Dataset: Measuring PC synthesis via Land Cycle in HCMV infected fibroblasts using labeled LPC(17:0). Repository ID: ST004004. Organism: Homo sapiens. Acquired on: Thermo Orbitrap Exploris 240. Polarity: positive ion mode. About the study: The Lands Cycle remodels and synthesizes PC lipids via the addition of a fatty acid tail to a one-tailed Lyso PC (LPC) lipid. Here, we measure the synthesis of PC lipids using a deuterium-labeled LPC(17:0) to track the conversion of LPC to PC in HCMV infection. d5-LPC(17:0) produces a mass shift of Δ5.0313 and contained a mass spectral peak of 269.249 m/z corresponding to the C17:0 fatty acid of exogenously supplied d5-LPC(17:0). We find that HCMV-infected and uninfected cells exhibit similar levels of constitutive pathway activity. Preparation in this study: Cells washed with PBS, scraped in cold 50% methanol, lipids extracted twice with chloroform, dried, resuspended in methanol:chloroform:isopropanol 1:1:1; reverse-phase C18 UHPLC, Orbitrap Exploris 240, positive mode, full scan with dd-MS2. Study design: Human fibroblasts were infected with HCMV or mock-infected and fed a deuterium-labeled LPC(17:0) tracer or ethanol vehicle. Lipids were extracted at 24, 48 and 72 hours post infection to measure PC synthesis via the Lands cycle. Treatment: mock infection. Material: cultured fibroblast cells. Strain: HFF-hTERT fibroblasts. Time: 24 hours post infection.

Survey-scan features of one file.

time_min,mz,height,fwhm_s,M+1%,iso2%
13.17,979.8077,5.4e4,6,-,-
13.17,282.2791,5.1e4,23,-,-
13.18,1042.9726,5.2e5,8,72,27
13.18,703.6358,3.8e5,5,57,-
13.18,782.7741,2.0e5,5,66,-
13.18,698.6804,1.1e5,4,-,-
13.19,1078.9519,2.6e5,6,89,31
13.19,1000.8161,1.1e5,6,-,-
13.19,1457.2716,6.3e4,18,-,-
13.19,1064.9356,5.0e4,4,-,-
13.21,994.8574,5.1e5,6,80,-
13.21,864.8367,2.8e5,6,61,-
13.21,948.9308,2.6e5,6,59,19
13.21,869.7920,1.3e5,5,61,-
13.21,1092.9888,1.2e5,10,89,-
13.21,999.8127,1.0e5,6,-,-
13.21,1004.9567,8.8e4,8,86,-
13.21,978.9199,8.6e4,5,77,-
13.22,794.7740,2.2e5,5,57,-
13.22,894.8259,1.9e5,5,65,-
13.22,920.8629,1.7e5,8,79,-
13.22,996.8942,8.0e4,9,87,-
13.22,1013.8496,6.3e4,10,76,-
13.24,745.6255,2.4e5,5,40,-
13.24,766.7428,1.7e5,5,58,-
13.24,1054.7961,1.0e5,4,169,-
13.24,1378.1334,6.4e4,20,69,-
13.24,780.7585,5.8e4,6,-,-
13.25,1373.1782,1.8e5,20,94,-
13.25,762.7115,1.4e5,4,65,-
13.25,944.8420,1.0e5,6,77,-
13.25,846.8049,1.0e5,4,81,-
13.25,800.7270,8.7e4,4,52,-
13.25,767.6669,7.4e4,3,78,65
13.25,1080.9878,5.1e4,7,-,-
13.26,1039.8651,4.9e4,7,-,-
13.28,974.9463,7.2e4,7,63,-
13.29,946.8787,2.3e5,9,63,-
13.29,1034.9098,1.6e5,8,77,-
13.29,1004.9357,1.5e5,6,67,-
13.29,890.8525,8.6e4,8,77,-
13.29,975.8125,7.5e4,6,89,-
13.29,1119.0039,6.9e4,10,90,-
13.29,1020.8733,5.9e4,7,74,-
13.30,970.8575,3.5e5,6,69,28
13.30,920.8416,3.0e5,6,74,22
13.30,1054.9515,1.8e5,5,84,-
13.30,925.7970,1.0e5,6,48,-
13.30,1030.9724,9.5e4,7,87,-
13.32,1458.2749,6.5e4,16,111,69
13.33,1068.9888,3.8e5,7,70,21
13.33,978.9411,2.4e5,5,65,21
13.33,950.9100,1.6e5,5,59,-
13.33,1376.1966,1.4e5,12,-,-
13.33,989.8495,1.4e5,10,75,-
13.33,771.6406,1.2e5,6,45,-
13.33,1080.9677,1.2e5,7,-,-
13.33,973.8978,1.0e5,12,-,-
13.33,777.7223,7.5e4,4,-,-
13.33,965.9289,5.9e4,6,-,-
13.35,913.8179,3.5e5,5,73,24
13.35,996.8732,2.7e5,6,72,24
13.35,820.7897,1.0e5,6,81,-
13.35,792.7585,8.1e4,5,76,-
13.35,929.7923,7.7e4,5,82,-
13.35,1001.8282,5.0e4,7,97,-
13.37,1081.9711,1.1e5,6,-,-
13.37,1031.9551,8.6e4,7,-,-
13.37,951.8129,5.4e4,4,-,-
13.39,946.8576,1.7e5,7,73,-
13.39,972.8944,1.6e5,12,-,-
13.39,1375.1904,1.5e5,21,-,-
13.39,826.7430,1.1e5,3,47,-
13.39,1030.9515,8.1e4,7,-,-
13.40,1091.8065,1.2e5,4,92,-
13.40,1016.8685,5.9e4,7,-,-
13.40,1377.2007,5.3e4,20,-,-
13.41,939.8341,1.6e5,6,85,29
13.43,1018.9724,4.7e5,7,71,26
13.43,1010.9098,2.3e5,10,82,-
13.43,1004.9568,9.2e4,7,68,36
13.43,976.9259,7.8e4,7,-,-
13.44,1095.0044,1.7e5,7,70,30
13.44,1002.9414,9.0e4,7,86,-
13.45,965.8498,2.9e5,7,81,27
13.45,846.8048,1.9e5,5,70,-
13.45,1030.9724,1.6e5,6,62,-
13.45,743.6671,1.5e5,4,48,-
13.45,738.7118,1.3e5,5,53,-
13.45,822.8053,1.3e5,5,57,-
13.45,1015.8654,6.3e4,8,-,-
13.47,797.6565,1.9e5,5,66,-
13.47,818.7739,1.3e5,5,69,-
13.47,803.7377,9.8e4,5,55,-
13.47,981.8237,8.8e4,4,47,-
13.47,1022.8889,6.6e4,12,62,-
13.47,934.8571,6.0e4,4,-,-
13.48,999.9130,5.1e4,11,-,-
13.52,1057.9925,7.3e4,7,-,-
13.52,922.8784,6.1e4,8,69,-
13.52,848.8209,5.9e4,4,-,-
13.52,998.9096,5.5e4,10,-,-
13.52,420.3189,5.2e4,21,-,-
13.54,991.8652,2.1e5,7,69,27
13.54,769.6835,6.3e4,6,-,-
13.55,1071.0044,4.5e5,7,79,29
13.55,866.8524,7.4e4,5,-,-
13.55,1028.9567,7.2e4,6,71,-
13.55,950.9463,7.2e4,4,-,-
13.55,764.7276,7.2e4,6,58,-
13.56,896.8413,2.0e5,5,63,-
13.56,1402.2129,1.4e5,18,-,-
13.56,980.9355,1.0e5,4,65,-
13.56,1056.9887,9.4e4,7,-,-
13.56,1128.3148,5.4e4,3,166,-
13.58,1056.9668,1.5e5,6,82,-
13.58,1036.9255,1.4e5,11,92,-
13.58,948.8945,1.3e5,7,70,-
13.58,977.8284,6.9e4,6,-,-
13.58,1032.9878,6.4e4,7,102,-
13.58,811.7570,5.1e4,97,-,-
13.59,972.8732,2.3e5,10,76,31
13.59,976.9618,9.9e4,6,77,-
13.59,1485.3023,8.3e4,8,75,72
13.59,886.8364,6.3e4,3,-,-
13.59,802.7428,6.3e4,5,-,-
13.59,1406.1644,5.3e4,21,86,-
13.61,1403.2213,1.3e5,11,74,50
13.61,892.8677,1.0e5,7,67,-
13.61,1121.0201,8.6e4,8,87,37
13.61,1082.9826,5.0e4,9,104,-
13.62,1006.9512,5.9e5,5,62,27
13.62,927.8125,2.9e5,5,59,20
13.62,623.5758,1.2e5,7,42,-
13.62,1097.0197,1.2e5,12,-,-
13.62,992.9352,1.1e5,3,83,-
13.62,964.9035,9.0e4,3,62,-
13.62,999.8918,8.6e4,9,-,-
13.62,1024.9253,5.8e4,7,-,-
13.62,661.4925,5.4e4,10,-,-
13.63,731.6671,2.0e5,5,58,-
13.63,810.8057,1.5e5,4,59,-
13.65,974.9100,1.8e5,7,67,-
13.65,1401.2093,1.4e5,21,-,-
13.65,1062.9411,6.7e4,8,-,-
13.66,808.7894,1.3e5,5,44,-
13.66,649.5914,1.3e5,6,50,-
13.66,998.8888,1.2e5,9,-,-
13.66,1098.0232,9.7e4,11,-,-
13.66,1059.0032,9.2e4,7,81,-
13.66,918.8830,8.3e4,7,71,-
13.66,1063.9445,7.4e4,7,-,-
13.66,1002.9775,6.8e4,7,86,-
13.66,1147.9583,5.5e4,4,99,-
13.67,1032.9669,4.6e5,6,88,38
13.67,773.6563,4.6e5,5,58,13
13.67,822.8052,4.3e5,5,75,25
13.67,794.7739,3.7e5,5,69,21
13.67,1492.3774,2.2e5,3,125,86
13.67,779.7373,2.1e5,4,53,-
13.67,954.8312,2.1e5,5,28,-
13.67,1013.9283,2.0e5,10,-,-
13.67,953.8283,1.8e5,6,-,-
13.67,834.8053,1.3e5,4,51,-
13.67,1487.4221,1.1e5,3,137,73
13.67,825.6695,8.4e4,4,70,-
13.67,1018.9505,8.4e4,4,101,-
13.67,990.9570,7.3e4,3,65,-
13.67,991.9231,6.8e4,3,-,-
13.67,842.6599,6.2e4,3,-,-
13.67,828.7585,5.2e4,3,-,-
13.69,700.2514,6.4e4,63,-,-
13.70,1017.8806,8.1e4,9,68,-
13.72,1012.9249,2.1e5,12,-,-
13.72,1167.3234,1.6e5,4,58,-
13.72,1000.9251,1.1e5,7,52,-
13.72,1167.8231,8.8e4,3,107,-
13.72,1165.8247,8.0e4,3,162,-
13.72,1085.0202,5.5e4,3,76,-
13.72,1099.0268,5.2e4,8,-,-
13.73,936.8939,2.0e5,5,79,22
13.73,1020.9881,1.1e5,5,90,-
13.73,1024.9046,6.2e4,5,-,-
13.74,848.8206,9.4e4,7,66,-
13.76,778.7427,6.4e5,6,57,16
13.76,862.8362,4.9e5,6,67,23
13.76,783.6982,4.3e5,7,65,19
13.76,799.6720,8.9e4,5,57,-
13.76,820.7895,6.1e4,5,73,-
13.77,974.8889,1.5e5,8,71,26
13.77,1058.9825,7.5e4,6,87,-
13.77,979.8484,5.8e4,19,-,-
13.80,962.9101,6.1e5,7,64,22
13.80,967.8659,1.3e5,6,77,37
13.80,854.7733,8.6e4,4,73,-
13.80,1033.9914,6.5e4,5,-,-
13.81,1047.0039,4.0e5,7,73,26
13.81,1038.9413,1.4e5,9,81,32
13.81,1123.0352,7.5e4,10,94,-
13.81,1043.8970,4.8e4,8,-,-
